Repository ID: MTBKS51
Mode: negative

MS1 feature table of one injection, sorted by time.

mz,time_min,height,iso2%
162.979,2.75,1.2e1,-
306.070,2.77,1.3e1,-
160.889,2.77,6.1e0,-
161.048,2.77,5.6e0,-
160.035,2.77,2.1e1,-
296.001,2.78,1.8e1,-
184.931,2.78,2.0e0,-
313.088,2.79,2.3e1,-
722.208,2.80,1.6e1,-
514.208,2.81,2.3e1,-
145.928,2.81,5.1e0,-
229.022,2.82,9.1e0,-
159.888,2.82,6.9e0,-
383.946,2.82,2.1e1,-
132.870,2.83,8.1e0,-
116.926,2.84,2.2e1,-
360.007,2.84,1.3e1,-
393.965,2.84,6.3e0,-
768.153,2.85,1.0e1,-
1012.086,2.86,3.0e1,-
183.013,2.86,2.1e1,-
536.016,2.86,1.3e1,-
134.987,2.86,1.0e1,-
959.180,2.87,3.3e1,-
573.009,2.87,2.5e1,-
534.019,2.87,1.5e1,-
463.054,2.87,1.1e1,-
599.973,2.88,8.4e0,-
447.087,2.90,1.8e1,-
206.973,2.92,1.2e1,-
146.943,2.92,1.0e1,-
643.119,2.92,3.0e0,-
112.990,2.94,4.1e0,-
138.013,2.95,3.0e0,-
103.921,2.96,8.2e0,-
134.991,2.97,1.1e1,-
132.869,2.98,4.1e0,-
117.930,2.99,5.1e0,-
162.884,3.00,4.1e0,-
861.287,3.00,3.0e0,-
1153.409,3.01,1.3e1,-
229.021,3.01,8.1e0,-
376.052,3.02,5.1e0,-
457.118,3.03,4.1e0,-
1313.478,3.03,2.0e0,-
102.947,3.04,1.7e1,-
145.926,3.04,7.1e0,-
118.990,3.04,7.1e0,-
159.902,3.04,4.1e0,-
115.922,3.06,4.1e0,-
132.869,3.06,4.1e0,-
617.067,3.09,3.0e0,-
102.949,3.10,1.6e1,-
610.124,3.10,8.1e0,-
218.866,3.10,4.1e0,-
103.921,3.10,1.0e1,-
134.988,3.10,8.1e0,-
127.866,3.10,4.1e0,-
146.937,3.13,1.2e1,-
519.977,3.14,1.5e1,-
534.951,3.15,1.2e1,-
229.018,3.15,3.0e0,-
325.134,3.15,2.7e1,-
654.141,3.17,2.0e1,-
565.050,3.17,1.1e1,-
108.020,3.21,2.5e1,-
385.991,3.21,1.8e1,-
337.972,3.21,1.5e1,-
134.986,3.21,7.5e0,-
109.028,3.21,2.5e1,-
183.015,3.21,1.9e1,-
163.036,3.21,9.1e0,-
112.984,3.21,7.1e0,-
117.055,3.22,3.3e1,-
209.041,3.22,4.1e0,-
421.061,3.22,4.1e0,-
191.027,3.23,4.2e0,-
103.919,3.26,1.0e1,-
134.983,3.26,1.0e1,-
190.931,3.26,5.1e0,-
611.144,3.27,1.0e1,-
1473.414,3.28,2.0e0,-
517.174,3.29,4.1e0,-
778.238,3.29,2.0e0,-
766.127,3.30,2.3e1,-
832.078,3.30,1.0e1,-
262.852,3.32,7.1e0,-
162.896,3.34,8.1e0,-
643.978,3.37,1.7e1,-
115.917,3.39,1.2e1,-
654.144,3.40,3.2e1,-
194.928,3.40,2.5e1,-
205.046,3.40,2.3e1,-
1091.051,3.41,3.5e1,-
529.002,3.41,2.8e1,-
997.084,3.41,2.4e1,-
594.016,3.41,1.7e1,-
195.036,3.41,1.6e1,-
461.033,3.42,3.4e1,-
453.045,3.42,3.3e1,-
226.871,3.42,2.5e1,-
152.894,3.42,2.5e1,-
498.105,3.42,1.6e1,-
530.032,3.44,2.9e1,-
116.927,3.44,2.7e1,-
784.140,3.45,2.9e1,-
102.949,3.45,1.7e1,-
592.015,3.46,2.7e1,-
611.122,3.47,9.1e0,-
229.020,3.48,9.1e0,-
551.173,3.48,3.0e1,-
115.920,3.50,7.1e0,-
1020.353,3.52,1.3e1,-
134.989,3.53,9.1e0,-
636.165,3.53,2.2e1,-
118.989,3.53,9.1e0,-
175.055,3.53,6.1e0,-
642.150,3.54,3.0e1,-
1217.417,3.54,6.1e0,-
625.135,3.55,2.9e1,-
680.198,3.55,1.2e1,-
206.973,3.56,1.3e1,-
134.985,3.57,9.1e0,-
523.073,3.58,1.5e1,-
786.157,3.58,5.1e0,-
118.995,3.59,7.1e0,-
178.980,3.60,8.8e0,-
901.252,3.60,4.1e0,-
102.948,3.61,2.3e1,-
145.928,3.61,8.1e0,-
592.033,3.61,5.1e0,-
180.899,3.62,5.1e0,-
173.874,3.63,7.7e0,-
112.980,3.63,6.1e0,-
160.892,3.63,6.1e0,-
190.933,3.64,7.3e0,-
103.918,3.65,1.0e1,-
118.986,3.66,8.1e0,-
145.932,3.66,8.1e0,-
146.937,3.68,9.8e0,-
112.985,3.68,9.1e0,-
581.178,3.69,2.2e1,-
736.151,3.69,1.7e1,-
134.983,3.69,1.1e1,-
388.067,3.69,6.1e0,-
531.084,3.69,3.0e0,-
455.101,3.71,3.3e1,-
351.121,3.72,3.7e1,-
118.996,3.72,7.1e0,-
174.878,3.72,5.1e0,-
775.176,3.75,3.1e1,-
857.148,3.75,2.9e1,-
385.113,3.75,2.2e1,-
161.047,3.76,2.2e1,-
162.979,3.77,9.1e0,-
145.926,3.78,9.1e0,-
467.085,3.81,3.4e1,-
629.950,3.82,2.4e1,-
537.002,3.82,1.8e1,-
115.919,3.82,1.0e1,-
812.295,3.84,2.9e1,-
448.085,3.84,1.6e1,-
898.071,3.84,1.3e1,-
892.127,3.84,9.1e0,-
991.224,3.85,3.1e1,-
423.084,3.85,2.9e1,-
600.070,3.85,2.6e1,-
863.134,3.85,2.5e1,-
113.020,3.85,2.2e1,-
158.937,3.85,9.1e0,-
894.110,3.86,1.0e1,-
193.050,3.86,2.0e1,-
784.144,3.86,2.0e1,-
580.019,3.86,1.2e1,-
581.178,3.87,2.8e1,-
712.114,3.92,2.6e1,-
476.655,3.92,2.5e1,-
1013.026,3.92,1.5e1,-
336.995,3.92,1.2e1,-
863.160,3.93,3.0e1,-
751.004,3.93,2.1e1,-
671.080,3.93,9.1e0,-
959.122,3.93,9.1e0,-
661.114,3.94,2.6e1,-
627.951,3.94,2.0e1,-
259.011,3.94,2.0e1,-
893.118,3.94,9.2e0,-
152.893,3.95,2.6e1,-
652.115,3.95,2.4e1,-
387.028,3.95,2.1e1,-
491.040,3.95,1.2e1,-
668.186,3.97,2.7e1,-
118.993,3.97,9.1e0,-
610.988,3.97,8.1e0,-
795.182,3.97,3.2e1,-
578.154,3.97,2.3e1,-
593.156,3.97,1.1e1,-
589.148,3.97,6.1e0,-
796.171,3.98,1.9e1,-
221.084,3.98,1.7e1,-
839.127,3.98,9.1e0,-
440.028,3.99,2.2e1,-
771.218,3.99,1.9e1,-
183.015,3.99,1.9e1,-
501.065,3.99,1.6e1,-
523.185,3.99,1.5e1,-
209.041,4.00,2.2e1,-
115.919,4.00,1.2e1,-
134.989,4.00,1.0e1,-
836.359,4.01,2.9e1,-
734.147,4.01,2.0e1,-
132.870,4.01,7.1e0,-
407.966,4.01,6.6e0,-
222.056,4.01,6.1e0,-
829.295,4.02,2.9e1,-
387.201,4.03,2.3e1,-
113.023,4.03,1.5e1,-
101.025,4.03,1.2e1,-
973.346,4.03,1.6e1,-
879.326,4.04,1.5e1,-
748.259,4.04,1.0e1,-
881.321,4.05,7.6e0,-
811.296,4.06,2.1e1,-
880.334,4.08,1.0e1,-
756.207,4.09,2.8e1,-
183.013,4.09,1.8e1,-
769.210,4.09,7.1e0,-
103.920,4.10,8.1e0,-
183.018,4.11,1.6e1,-
115.919,4.11,8.1e0,-
403.160,4.12,1.4e1,-
206.970,4.12,1.2e1,-
795.282,4.13,6.1e0,-
152.897,4.13,6.1e0,-
477.049,4.14,2.4e1,-
267.083,4.14,2.4e1,-
223.059,4.15,1.1e1,-
991.316,4.15,6.1e0,-
369.080,4.16,2.4e1,-
455.073,4.16,6.1e0,-
433.195,4.17,2.6e1,-
649.145,4.17,2.1e1,-
134.988,4.17,7.5e0,-
162.977,4.19,8.0e0,-
115.001,4.19,1.2e1,-
102.949,4.20,1.8e1,-
178.977,4.20,9.1e0,-
121.026,4.20,8.1e0,-
769.192,4.21,3.2e1,-
112.987,4.21,8.1e0,-
747.250,4.22,3.5e1,-
605.074,4.22,5.1e0,-
162.895,4.22,5.1e0,-
401.176,4.24,3.1e1,-
146.937,4.25,1.1e1,-
103.921,4.25,9.1e0,-
301.114,4.25,5.1e0,-
741.067,4.25,9.9e0,-
656.145,4.26,1.9e1,-
102.944,4.26,1.0e1,-
447.080,4.27,3.4e1,-
195.062,4.27,7.1e0,-
323.087,4.28,3.0e1,-
385.109,4.28,1.4e1,-
745.997,4.28,1.3e1,-
696.158,4.29,2.4e1,-
101.021,4.30,2.5e1,-
102.948,4.30,1.5e1,-
113.025,4.30,1.5e1,-
664.189,4.30,5.9e0,-
460.131,4.31,1.7e1,-
492.096,4.32,2.7e1,-
419.131,4.33,1.4e1,-
128.924,4.33,2.2e0,-
518.163,4.35,3.4e1,-
747.269,4.35,1.0e1,-
186.110,4.36,3.2e1,-
624.179,4.36,1.3e1,-
477.063,4.36,1.0e1,-
853.150,4.36,1.1e1,-
115.917,4.36,1.0e1,-
493.101,4.38,8.8e0,-
179.050,4.39,1.5e1,-
748.203,4.39,4.1e0,-
115.920,4.40,7.1e0,-
134.983,4.41,1.0e1,-
103.916,4.41,7.7e0,-
697.191,4.41,3.1e1,-
206.977,4.41,1.1e1,-
510.185,4.42,2.7e1,-
760.254,4.42,5.1e0,-
205.048,4.43,6.1e0,-
620.113,4.44,2.4e1,-
740.199,4.44,2.3e1,-
419.131,4.45,3.3e1,-
523.203,4.45,1.1e1,-
427.186,4.46,1.7e1,-
115.921,4.47,1.1e1,-
118.996,4.47,1.0e1,-
193.049,4.47,7.1e0,-
173.875,4.47,7.1e0,-
866.236,4.47,1.6e1,-
617.252,4.48,3.2e1,-
178.976,4.48,1.2e1,-
352.855,4.48,5.1e0,-
961.164,4.50,1.0e1,-
445.042,4.51,2.7e1,-
535.980,4.51,1.2e1,-
117.927,4.51,1.0e1,-
544.952,4.51,9.3e0,-
1025.260,4.52,3.3e1,-
532.975,4.52,2.8e1,-
332.008,4.52,2.7e1,-
577.967,4.52,2.6e1,-
493.055,4.52,2.5e1,-
497.046,4.52,1.4e1,-
128.930,4.52,1.2e1,-
519.030,4.52,3.1e1,-
226.877,4.52,2.0e1,-
995.081,4.53,7.1e0,-
525.042,4.54,3.4e1,-
739.196,4.55,3.1e1,-
152.895,4.55,2.4e1,-
183.012,4.55,1.8e1,-
102.947,4.55,1.7e1,-
206.972,4.55,1.2e1,-
797.286,4.55,4.7e0,-
838.500,4.56,1.3e1,-
977.297,4.56,1.2e1,-
433.197,4.57,3.7e1,-
486.109,4.57,2.9e1,-
582.176,4.57,1.0e1,-
101.021,4.57,7.1e0,-
753.209,4.57,3.2e1,-
183.016,4.57,1.4e1,-
118.991,4.57,6.1e0,-
556.042,4.57,6.1e0,-
494.088,4.58,5.1e0,-
134.987,4.61,1.2e1,-
152.898,4.61,9.1e0,-
613.133,4.62,2.7e1,-
492.103,4.62,1.6e1,-
901.212,4.62,6.1e0,-
833.248,4.63,1.6e1,-
973.344,4.63,1.1e1,-
976.375,4.63,2.4e1,-
959.358,4.64,3.5e1,-
795.201,4.64,1.2e1,-
778.266,4.64,6.1e0,-
750.050,4.65,5.1e0,-
729.233,4.66,1.1e1,-
117.935,4.66,7.5e0,-
102.950,4.67,2.0e1,-
153.096,4.67,1.6e1,-
567.198,4.67,1.1e1,-
117.928,4.67,9.1e0,-
162.985,4.67,8.1e0,-
636.276,4.68,7.1e0,-
145.928,4.68,6.1e0,-
796.264,4.68,6.1e0,-
178.973,4.68,9.1e0,-
190.924,4.68,6.1e0,-
573.105,4.68,5.1e0,-
620.122,4.70,2.5e1,-
611.159,4.71,1.1e1,-
134.987,4.71,9.1e0,-
772.225,4.71,8.7e0,-
446.034,4.71,7.1e0,-
609.171,4.72,2.2e1,-
183.017,4.72,1.4e1,-
797.278,4.73,1.8e1,-
759.252,4.73,6.1e0,-
455.023,4.74,1.9e1,-
405.171,4.74,2.1e1,-
555.222,4.74,1.9e1,-
293.066,4.74,9.1e0,-
206.974,4.75,1.8e1,-
777.233,4.76,5.1e0,-
207.009,4.77,2.6e1,-
977.281,4.77,2.3e1,-
118.992,4.78,8.1e0,-
342.109,4.79,1.7e1,-
586.194,4.79,1.6e1,-
698.148,4.79,1.5e1,-
813.217,4.79,6.6e0,-
114.938,4.79,3.0e0,-
632.083,4.79,3.4e1,-
371.116,4.79,3.1e1,-
595.208,4.79,1.9e1,-
539.335,4.79,1.7e1,-
587.085,4.80,1.3e1,-
505.121,4.81,2.9e1,-
134.986,4.81,8.5e0,-
883.277,4.81,5.1e0,-
387.166,4.82,3.7e1,-
492.096,4.82,1.7e1,-
1375.328,4.82,1.2e1,-
604.045,4.83,2.3e1,-
218.862,4.83,8.9e0,-
100.932,4.83,5.8e0,-
